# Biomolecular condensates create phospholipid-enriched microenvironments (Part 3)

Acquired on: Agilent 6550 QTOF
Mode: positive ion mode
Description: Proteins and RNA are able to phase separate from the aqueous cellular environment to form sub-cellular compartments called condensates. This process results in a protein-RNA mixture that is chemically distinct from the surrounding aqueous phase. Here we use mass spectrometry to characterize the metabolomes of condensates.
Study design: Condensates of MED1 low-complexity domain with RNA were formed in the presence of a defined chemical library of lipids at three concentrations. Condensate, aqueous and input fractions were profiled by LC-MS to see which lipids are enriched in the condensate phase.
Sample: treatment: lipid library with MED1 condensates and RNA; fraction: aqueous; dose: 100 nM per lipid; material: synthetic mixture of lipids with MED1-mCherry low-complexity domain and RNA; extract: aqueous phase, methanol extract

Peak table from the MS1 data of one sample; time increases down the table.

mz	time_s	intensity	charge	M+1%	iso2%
363.358	148	1.1e4	-	-	-
374.292	148	9.4e3	-	-	-
250.144	149	4.6e4	-	-	-
530.224	149	3.5e4	1	33	-
816.641	149	2.3e4	-	-	-
270.279	149	2.2e4	-	-	-
250.216	149	1.7e4	-	-	-
404.083	149	1.4e4	-	-	-
432.115	149	1.3e4	-	-	-
211.131	149	1.1e4	-	-	-
288.181	150	5.0e4	-	-	-
264.195	150	2.9e4	-	-	-
276.231	150	2.8e4	-	-	-
948.719	150	2.1e4	1	54	-
222.186	150	1.5e4	-	-	-
514.193	150	1.4e4	-	-	-
282.279	150	1.3e4	-	-	-
316.320	151	3.3e4	-	-	-
262.214	151	3.3e4	-	-	-
256.264	151	3.1e4	-	-	-
178.158	151	3.1e4	-	-	-
163.075	151	2.7e4	-	-	-
194.154	151	2.0e4	-	-	-
263.216	151	1.7e4	-	-	-
97.064	151	1.6e4	-	-	-
288.290	152	4.7e4	-	-	-
364.074	152	4.3e4	-	-	-
219.137	152	4.1e4	-	-	-
380.014	152	2.9e4	-	-	-
222.148	152	2.3e4	-	-	-
248.201	152	2.3e4	-	-	-
250.180	152	2.2e4	-	-	-
216.159	152	2.0e4	-	-	-
214.180	153	3.5e4	-	-	-
834.616	153	1.5e4	-	-	-
254.175	153	4.1e4	-	-	-
236.164	153	2.7e4	-	-	-
196.134	153	1.9e4	-	-	-
275.174	154	4.8e4	-	-	-
150.076	154	1.9e4	-	-	-
292.115	155	5.0e4	-	-	-
368.254	155	3.1e4	-	-	-
312.202	156	3.7e4	-	-	-
299.163	156	2.7e4	-	-	-
241.180	159	2.9e4	-	-	-
151.096	160	4.5e4	-	-	-
227.165	160	2.7e4	-	-	-
291.265	161	3.2e4	-	-	-
144.066	161	2.6e4	-	-	-
283.226	161	2.5e4	-	-	-
277.252	161	2.4e4	-	-	-
370.258	161	1.9e4	-	-	-
393.287	161	1.9e4	-	-	-
353.232	162	3.4e4	-	-	-
307.300	162	3.0e4	-	-	-
279.161	162	2.7e4	-	-	-
638.106	162	2.7e4	-	-	-
747.566	162	2.1e4	-	-	-
257.176	162	2.0e4	-	-	-
223.206	163	4.4e4	-	-	-
149.021	163	4.2e4	-	-	-
271.191	163	2.3e4	-	-	-
227.200	164	2.6e4	-	-	-
213.150	165	2.4e4	-	-	-
274.166	165	1.9e4	-	-	-
860.667	166	3.5e4	1	51	-
149.009	167	2.5e4	-	-	-
213.185	167	2.4e4	-	-	-
249.222	167	1.8e4	-	-	-
143.082	168	3.0e4	-	-	-
209.154	168	3.0e4	-	-	-
263.235	168	2.7e4	-	-	-
219.174	168	2.2e4	-	-	-
131.082	169	4.7e4	-	-	-
277.249	169	2.5e4	-	-	-
208.170	169	2.2e4	-	-	-
59.059	169	2.0e4	-	-	-
212.151	170	5.0e4	-	-	-
260.167	170	4.5e4	-	-	-
247.093	170	3.8e4	-	-	-
89.070	171	2.9e4	-	-	-
134.081	171	2.0e4	-	-	-
238.156	176	2.9e4	-	-	-
291.271	177	2.6e4	-	-	-
338.353	177	2.4e4	-	-	-
241.192	177	2.2e4	-	-	-
297.253	177	2.0e4	-	-	-
263.245	178	2.4e4	-	-	-
208.181	178	2.3e4	-	-	-
269.259	179	2.3e4	-	-	-
149.034	180	2.9e4	-	-	-
209.168	180	2.5e4	-	-	-
790.591	181	4.4e4	-	-	-
791.595	184	1.9e4	-	-	-
905.696	185	1.9e4	-	-	-
89.073	186	2.9e4	-	-	-
641.113	188	1.9e4	-	-	-
904.694	189	3.5e4	-	-	-
901.237	189	3.4e4	-	-	-
307.213	190	2.0e4	-	-	-
260.177	191	5.1e4	-	-	-
170.127	192	3.6e4	-	-	-
296.117	194	3.9e4	-	-	-
220.181	200	4.6e4	-	-	-
190.102	203	2.1e4	-	-	-
268.112	205	3.4e4	-	-	-
257.183	205	3.2e4	-	-	-
834.617	205	3.0e4	-	-	-
238.150	205	2.0e4	-	-	-
208.172	206	2.2e4	-	-	-
295.200	208	3.1e4	-	-	-
232.123	208	2.5e4	-	-	-
186.081	208	2.1e4	-	-	-
321.318	208	2.0e4	-	-	-
292.191	210	2.3e4	-	-	-
112.065	212	4.8e4	-	-	-
948.719	212	3.5e4	-	-	-
122.097	213	2.1e4	-	-	-
237.222	214	2.8e4	-	-	-
127.015	230	2.7e4	-	-	-
878.642	235	2.2e4	-	-	-
296.106	237	4.3e4	-	-	-
220.171	238	4.9e4	-	-	-
992.746	240	2.9e4	-	-	-
129.067	241	3.8e4	-	-	-
247.128	241	2.8e4	-	-	-
353.232	253	2.1e4	-	-	-
291.263	258	2.0e4	-	-	-
194.103	260	2.6e4	-	-	-
246.134	260	2.2e4	-	-	-
208.170	264	2.2e4	-	-	-
353.232	278	1.9e4	-	-	-
277.143	279	3.5e4	-	-	-
328.207	281	3.3e4	-	-	-
1036.771	281	2.3e4	-	-	-
209.157	281	2.0e4	-	-	-
208.170	285	2.1e4	-	-	-
353.232	291	1.9e4	-	-	-
266.214	295	5.2e4	-	-	-
291.263	297	2.0e4	-	-	-
209.156	300	2.0e4	-	-	-
208.170	303	2.0e4	-	-	-
215.104	314	2.4e4	-	-	-
340.260	316	2.4e4	-	-	-
472.276	317	2.4e4	-	-	-
549.417	318	2.2e4	-	-	-
1080.798	320	2.7e4	-	-	-
371.228	323	5.0e4	-	-	-
774.590	324	1.8e4	-	-	-
219.174	338	4.0e4	-	-	-
571.430	348	4.8e4	2	66	-
1124.823	349	3.1e4	1	67	-
516.302	352	3.6e4	-	-	-
237.221	354	2.1e4	-	-	-
557.415	356	2.3e4	-	-	-
237.221	361	2.0e4	-	-	-
196.046	363	1.9e4	-	-	-
1168.849	371	2.6e4	-	-	-
280.209	375	3.6e4	-	-	-
579.427	381	3.3e4	2	59	-
502.170	386	3.6e4	-	-	-
268.133	386	3.3e4	-	-	-
208.170	386	3.0e4	-	-	-
130.159	392	2.1e4	-	-	-
1212.876	392	1.8e4	-	-	-
282.207	397	2.0e4	-	-	-
921.244	400	3.2e4	-	-	-
901.237	400	2.0e4	-	-	-
295.200	401	5.1e4	-	-	-
601.441	401	3.9e4	2	63	-
275.175	401	2.2e4	-	-	-
272.258	403	2.8e4	-	-	-
312.191	410	1.9e4	-	-	-
623.453	420	3.5e4	2	74	-
249.108	422	2.8e4	-	-	-
173.092	426	1.9e4	-	-	-
901.237	433	4.0e4	-	-	-
609.145	433	3.6e4	-	-	-
645.466	437	3.8e4	2	72	-
125.107	448	2.0e4	-	-	-
458.254	449	3.2e4	-	-	-
120.081	450	3.6e4	-	-	-
667.480	454	3.5e4	2	73	-
165.055	458	2.6e4	-	-	-
474.250	458	2.4e4	-	-	-
692.407	459	4.3e4	-	-	-
321.315	462	1.8e4	-	-	-
190.090	464	1.9e4	-	-	-
242.052	466	2.5e4	-	-	-
566.427	466	2.3e4	-	-	-
188.091	467	1.7e4	-	-	-
224.117	469	4.2e4	-	-	-
689.493	469	3.1e4	2	73	-
116.107	469	2.7e4	-	-	-
176.093	473	3.5e4	-	-	-
272.080	473	2.9e4	-	-	-
236.165	473	1.3e4	-	-	-
609.146	473	1.3e4	-	-	-
725.522	477	4.8e4	2	80	-
425.275	477	3.3e4	-	-	-
